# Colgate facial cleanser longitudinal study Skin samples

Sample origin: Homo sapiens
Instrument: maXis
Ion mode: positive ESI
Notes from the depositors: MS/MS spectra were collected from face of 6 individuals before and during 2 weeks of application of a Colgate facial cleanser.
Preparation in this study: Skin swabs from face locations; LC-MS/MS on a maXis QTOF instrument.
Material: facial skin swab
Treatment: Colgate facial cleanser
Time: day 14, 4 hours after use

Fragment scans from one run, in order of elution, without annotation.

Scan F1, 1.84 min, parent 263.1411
106.049:10 120.079:25 130.067:13 132.100:12 166.080:11 178.046:8 185.127:9 194.941:11 205.100:9 217.091:9 221.128:8 228.055:9 228.169:8 230.110:14 248.110:2 263.140:100

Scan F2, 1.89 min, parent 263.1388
166.077:51 183.090:59 187.111:16 200.085:57 205.077:17 209.122:100 216.069:57 217.134:30 229.114:61 244.159:72

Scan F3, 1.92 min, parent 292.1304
108.082:19 109.938:8 123.049:51 139.042:78 161.058:25 169.052:33 179.065:11 183.178:22 188.070:54 204.066:31 205.086:32 205.119:6 244.075:15 292.133:100

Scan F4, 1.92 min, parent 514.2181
84.045:19 131.052:23 148.060:89 170.035:23 181.053:17 183.113:94 184.114:18 229.128:18 235.093:100 236.094:28 239.112:19 268.129:23 298.143:16 326.144:27 360.132:21 383.176:20 399.192:27 457.140:18

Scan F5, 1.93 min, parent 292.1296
95.084:20 99.042:20 111.115:25 115.052:24 123.050:41 139.038:38 142.125:11 144.084:20 153.092:17 165.050:16 187.083:18 188.073:60 223.095:11 246.122:32 249.069:15 253.206:14 255.160:18 292.126:100

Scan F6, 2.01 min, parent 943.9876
251.146:6 400.071:5 402.203:4 453.011:5 503.100:6 559.166:5 568.179:9 580.136:4 596.115:3 625.226:4 638.238:4 640.120:8 653.160:3 792.241:6 827.231:3 903.294:3 921.997:5 943.994:100

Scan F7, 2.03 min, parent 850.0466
175.993:3 248.911:4 299.926:3 359.953:4 452.943:5 453.964:5 471.934:5 483.049:4 532.297:4 543.945:3 563.952:4 583.987:4 656.906:4 675.982:8 808.001:100 809.019:23 810.014:4 850.041:50

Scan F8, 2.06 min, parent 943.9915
313.135:4 341.050:4 366.130:12 379.076:8 398.060:6 424.074:5 455.384:6 458.191:8 461.031:4 468.196:7 510.089:5 546.956:5 548.870:5 566.961:4 745.169:5 754.227:4 941.459:5 943.983:100

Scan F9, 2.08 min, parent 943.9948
263.104:5 264.127:5 313.167:5 349.191:7 359.907:7 375.127:4 395.216:6 404.214:6 431.460:6 432.101:5 453.249:5 492.121:4 511.164:4 511.243:7 528.159:4 572.931:6 601.089:3 943.989:100

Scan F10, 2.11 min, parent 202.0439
93.072:23 101.006:11 156.052:12 156.134:18 186.123:16 202.041:100

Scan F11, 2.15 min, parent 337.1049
86.097:12 169.061:10 195.116:6 204.148:12 232.076:11 239.053:13 255.062:7 262.145:12 270.187:4 278.136:7 279.232:8 284.165:19 292.122:16 315.170:15 319.315:9 331.214:5 335.246:10 337.105:100

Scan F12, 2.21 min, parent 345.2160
101.064:28 133.107:18 139.026:21 163.077:21 182.125:18 185.081:52 187.105:40 188.113:20 200.109:19 212.093:25 214.120:100 216.111:18 246.147:28 248.131:18 326.277:18 327.200:42 328.190:25 345.216:73

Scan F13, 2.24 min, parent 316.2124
102.091:57 133.053:37 149.059:100 155.177:33 166.058:35 186.076:39 187.110:97 195.055:39 197.078:46 201.130:32 223.207:33 250.081:40 254.174:42 256.159:33 263.086:58 281.104:46 283.256:30 300.191:32

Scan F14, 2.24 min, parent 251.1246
190.090:16 201.004:17 226.108:14 229.144:16 233.151:11 233.227:16 245.956:12 251.128:100

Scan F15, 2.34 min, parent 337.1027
110.074:9 179.110:7 200.110:7 210.040:7 231.137:6 263.173:7 264.145:7 269.042:11 277.149:9 281.011:14 292.204:9 296.114:8 311.190:12 314.878:6 315.066:8 319.106:7 325.186:6 337.101:100

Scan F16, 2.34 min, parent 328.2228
120.083:43 136.119:21 139.040:23 147.110:24 169.133:53 175.156:28 183.145:20 197.131:19 219.208:18 229.155:34 234.101:20 243.168:22 250.156:26 283.136:21 287.280:19 326.020:35 326.134:25 328.224:100

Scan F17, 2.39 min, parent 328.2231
118.082:19 133.053:16 136.073:41 148.065:20 158.107:15 159.078:13 169.138:41 170.141:18 180.079:16 183.148:18 197.133:35 198.135:13 211.104:13 215.139:19 269.141:22 309.166:15 311.234:15 328.225:100

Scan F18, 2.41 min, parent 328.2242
86.099:11 118.088:44 136.078:13 149.100:14 172.139:19 175.040:12 180.079:8 183.112:26 183.207:11 187.109:9 199.146:13 213.159:10 231.163:10 233.120:12 255.144:10 275.127:17 326.033:11 328.226:100

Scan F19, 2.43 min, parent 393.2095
149.025:11 167.033:4 167.071:4 182.080:7 197.011:5 204.120:4 210.110:5 248.129:6 256.167:4 285.175:4 331.135:6 331.191:4 345.146:4 347.086:6 376.097:6 378.167:4 391.104:4 393.211:100

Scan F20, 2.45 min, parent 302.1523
107.072:25 116.072:11 117.079:13 159.096:46 169.093:14 171.077:11 173.080:12 175.111:12 177.129:14 187.037:15 202.097:13 228.182:24 243.170:13 269.219:16 283.184:13 285.128:100 285.178:18 286.134:15

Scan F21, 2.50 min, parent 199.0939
86.098:9 105.066:6 141.057:7 163.152:8 183.098:6 186.946:5 199.093:100

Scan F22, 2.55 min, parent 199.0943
96.989:12 110.076:22 149.935:5 153.081:5 199.095:100

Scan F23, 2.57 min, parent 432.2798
133.090:26 159.063:7 161.085:5 174.113:7 176.095:7 183.119:5 187.064:11 209.124:5 221.140:9 227.090:5 227.109:10 243.132:5 300.114:8 300.177:6 327.203:6 415.255:100 416.259:15 432.275:71

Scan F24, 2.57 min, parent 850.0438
141.075:4 187.073:5 228.911:8 229.149:4 232.928:4 246.058:4 329.173:5 359.948:5 431.945:9 451.953:4 481.100:5 543.965:6 655.972:5 675.985:15 693.988:5 807.999:100 809.005:19 850.052:58

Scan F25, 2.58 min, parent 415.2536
86.100:20 89.061:23 129.100:30 131.075:18 134.089:18 151.082:16 167.066:16 177.110:45 183.122:16 211.152:17 213.079:21 215.141:16 222.145:18 285.178:16 298.149:15 318.096:15 354.138:14 415.250:100

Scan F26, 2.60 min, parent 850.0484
155.983:5 242.078:5 247.930:12 248.082:5 299.929:5 313.070:5 340.938:5 359.940:5 396.064:5 543.973:9 563.980:7 605.234:8 635.952:5 655.971:11 675.981:15 808.003:100 809.024:16 850.052:44

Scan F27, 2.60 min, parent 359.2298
139.076:45 163.070:39 167.090:37 175.073:35 183.109:36 184.116:41 200.139:39 201.124:100 213.118:35 228.129:86 229.116:97 230.116:46 247.127:37 297.198:38 298.226:45 333.023:40 341.122:37 343.202:41

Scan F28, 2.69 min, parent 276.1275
76.023:8 86.990:9 107.071:5 154.128:5 177.070:6 178.089:6 182.084:5 184.107:4 199.096:5 202.130:8 230.127:14 234.110:5 237.136:4 258.166:5 259.104:9 259.122:10 260.178:6 276.126:100

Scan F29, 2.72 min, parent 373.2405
118.062:17 137.064:26 154.083:15 177.119:21 189.120:23 208.089:20 236.101:16 243.137:100 263.118:18 263.244:20 269.216:25 270.168:17 298.192:28 314.989:17 323.167:13 340.145:21 346.141:18 351.213:18

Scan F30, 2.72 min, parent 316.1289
130.069:31 149.062:31 157.133:33 170.121:30 175.079:29 186.138:46 188.069:41 195.136:31 211.076:37 215.059:29 272.099:30 279.141:100 280.140:79 284.162:31 297.148:38 298.154:36 314.209:32 316.130:41

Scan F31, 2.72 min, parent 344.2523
86.096:15 153.054:11 163.073:14 181.052:50 185.166:25 199.060:12 211.074:24 213.160:100 214.165:19 225.215:13 227.178:20 229.156:38 233.153:12 245.186:10 273.198:13 325.091:18 342.239:45 344.250:31

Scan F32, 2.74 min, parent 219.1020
129.068:13 170.067:12 174.057:9 217.111:5 219.104:100

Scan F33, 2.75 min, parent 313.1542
109.101:12 120.080:100 145.096:13 149.055:19 151.042:29 155.031:21 166.089:28 167.102:18 233.079:13 234.142:11 239.165:15 250.175:15 254.181:17 267.155:13 270.162:12 271.261:16 277.182:11 296.154:14

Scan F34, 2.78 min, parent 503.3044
89.064:71 133.089:100 182.052:46 185.084:40 188.040:43 221.143:35 231.065:39 265.134:43 266.088:30 303.225:36 307.145:45 328.167:39 368.068:53 378.178:33 388.234:32 405.186:43 420.279:36 440.258:30

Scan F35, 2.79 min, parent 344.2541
86.097:39 121.101:9 132.102:28 140.060:9 163.071:7 181.050:37 183.111:26 183.151:15 185.166:24 186.171:12 201.133:7 211.144:8 213.159:100 227.176:9 251.165:7 282.212:9 325.091:9 342.237:19

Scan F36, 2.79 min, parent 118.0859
118.087:100 118.252:3

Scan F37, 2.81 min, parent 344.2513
118.089:20 123.073:16 173.129:13 181.050:100 185.166:55 199.060:27 213.156:63 231.168:13 245.182:18 259.166:16 291.151:13 293.002:13 303.187:15 319.104:13 325.093:26 325.249:14 342.244:18 344.256:20

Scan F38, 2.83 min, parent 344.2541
112.094:34 132.102:31 163.077:28 165.133:22 181.050:100 185.086:26 213.104:24 213.158:30 216.144:27 289.196:33 307.137:29 309.208:24 316.126:23 325.102:52 326.218:22 327.249:27 342.202:38 342.233:27

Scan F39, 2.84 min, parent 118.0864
117.074:29 118.088:100

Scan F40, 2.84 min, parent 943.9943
147.046:15 190.052:12 325.038:12 361.150:13 379.118:10 401.217:16 403.987:10 478.992:11 480.482:13 495.156:11 505.147:11 508.199:13 599.201:10 668.314:12 689.084:10 747.188:10 780.212:10 943.989:100

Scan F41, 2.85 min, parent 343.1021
86.095:12 99.048:12 145.052:24 153.047:12 163.078:37 172.072:16 181.051:100 182.052:15 185.164:19 199.062:14 200.068:11 213.159:61 256.122:13 261.201:13 325.028:11 325.090:15 335.226:12 341.195:18

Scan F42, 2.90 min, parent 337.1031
89.062:10 120.086:12 129.058:12 133.088:13 143.110:11 154.121:10 166.095:11 180.116:12 279.177:10 282.213:12 300.175:11 301.157:10 303.202:11 319.176:14 319.286:10 320.140:10 320.189:11 337.104:100

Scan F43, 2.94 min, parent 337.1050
110.078:12 139.050:13 167.077:14 195.017:14 199.135:13 207.131:11 233.190:11 235.096:11 249.141:10 252.101:12 258.077:13 275.053:15 275.079:9 295.172:13 299.214:17 333.258:10 335.181:11 337.104:100

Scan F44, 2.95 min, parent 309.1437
119.074:5 141.086:10 159.121:6 167.056:6 189.052:6 193.153:2 211.119:3 215.131:8 257.194:8 263.103:4 265.144:6 273.204:4 291.122:13 291.185:9 292.149:6 307.146:12 309.141:100

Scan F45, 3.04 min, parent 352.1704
130.064:23 144.088:32 167.080:19 169.077:26 207.029:23 213.128:17 238.107:19 262.179:24 276.174:34 278.047:32 279.127:29 296.059:26 315.157:31 317.092:22 335.139:100 336.141:18 350.114:23 350.172:30

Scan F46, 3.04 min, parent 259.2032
86.099:66 109.063:52 137.094:57 160.125:32 168.140:37 173.147:52 174.080:27 195.134:28 207.055:64 225.155:52 242.168:53 244.196:17 257.259:100

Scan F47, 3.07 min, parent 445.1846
135.080:20 159.096:20 167.067:17 184.070:23 185.084:16 197.043:18 210.115:18 231.169:18 243.139:18 264.103:16 278.137:14 289.123:19 303.087:15 310.225:19 314.155:15 354.272:15 443.214:26 445.183:100

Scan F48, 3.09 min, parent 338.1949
89.057:19 111.080:22 121.098:14 155.177:15 173.098:13 181.123:16 191.108:15 204.094:23 224.904:16 264.144:14 293.133:13 299.140:19 301.201:15 305.284:15 321.172:17 329.214:14 336.178:30 338.193:100

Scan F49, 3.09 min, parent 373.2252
107.051:19 109.100:43 119.090:13 131.074:14 135.121:20 146.126:13 154.956:17 183.102:31 191.144:13 193.158:60 194.163:29 201.128:24 208.104:14 211.168:100 317.181:16 331.124:13 332.049:15 337.213:13

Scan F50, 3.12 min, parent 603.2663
143.102:24 167.071:26 179.078:31 186.118:22 213.167:31 217.064:25 220.108:22 225.059:24 245.075:46 269.165:24 326.206:24 413.270:50 415.166:100 416.155:48 416.177:54 426.138:26 431.288:35 441.182:30

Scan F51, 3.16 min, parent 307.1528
99.046:11 109.067:14 163.077:20 165.062:7 166.094:15 177.106:12 216.120:11 220.152:7 247.137:10 262.213:9 289.139:7 291.134:59 301.072:6 305.099:10 305.136:15 305.178:10 307.148:100

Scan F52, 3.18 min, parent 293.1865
110.070:16 120.083:16 121.066:21 139.074:13 156.074:13 176.104:13 182.061:17 184.081:15 194.116:100 195.122:25 206.976:12 233.192:11 249.210:11 251.119:12 275.047:11 275.225:12 277.155:19 291.162:13

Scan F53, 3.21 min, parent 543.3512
86.095:15 133.089:13 181.051:100 185.088:44 199.060:15 213.115:15 246.916:13 247.148:20 299.178:15 325.092:22 343.103:16 359.225:35 368.452:14 401.238:14 413.244:21 495.138:13 499.007:15 543.346:52

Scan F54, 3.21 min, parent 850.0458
165.953:5 175.993:5 236.961:4 299.933:4 317.940:7 319.930:5 325.064:4 340.921:5 346.984:4 360.939:6 471.953:7 543.964:10 563.967:4 675.989:19 808.012:100 809.009:23 810.018:5 850.055:41

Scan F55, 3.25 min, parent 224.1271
97.098:12 121.105:15 127.108:7 134.978:6 135.116:10 142.161:9 149.023:6 169.155:9 177.167:9 179.117:13 185.102:6 205.128:10 205.202:5 207.152:2 221.228:7 224.125:100

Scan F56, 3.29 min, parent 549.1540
133.970:22 233.092:16 240.123:44 286.194:19 302.979:17 311.199:18 318.927:19 319.150:16 327.952:17 337.111:100 357.193:16 363.216:20 452.108:16 453.947:22 467.317:16 478.326:19 496.257:15 549.153:67

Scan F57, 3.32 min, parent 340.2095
84.080:14 130.052:10 166.087:11 167.088:10 185.120:16 188.070:11 193.129:14 217.128:14 225.054:11 228.126:15 232.157:19 234.142:11 259.093:12 263.172:11 279.173:26 321.188:12 338.194:100 340.206:67

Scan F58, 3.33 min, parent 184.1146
141.960:15 149.101:14 159.965:20 161.098:38 162.101:19 163.118:18 165.793:4 181.123:9 184.114:100

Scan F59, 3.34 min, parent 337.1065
83.026:7 98.022:12 112.064:9 221.083:14 244.178:7 256.229:15 274.160:8 275.091:10 277.117:16 279.161:15 283.194:11 335.128:8 335.190:20 337.106:100

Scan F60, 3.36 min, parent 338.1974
123.079:65 177.103:36 180.085:27 219.017:28 219.209:21 230.115:32 231.064:49 237.085:22 238.117:26 239.056:23 265.207:20 268.011:36 279.114:66 320.183:34 322.170:23 326.686:28 336.177:29 338.200:100
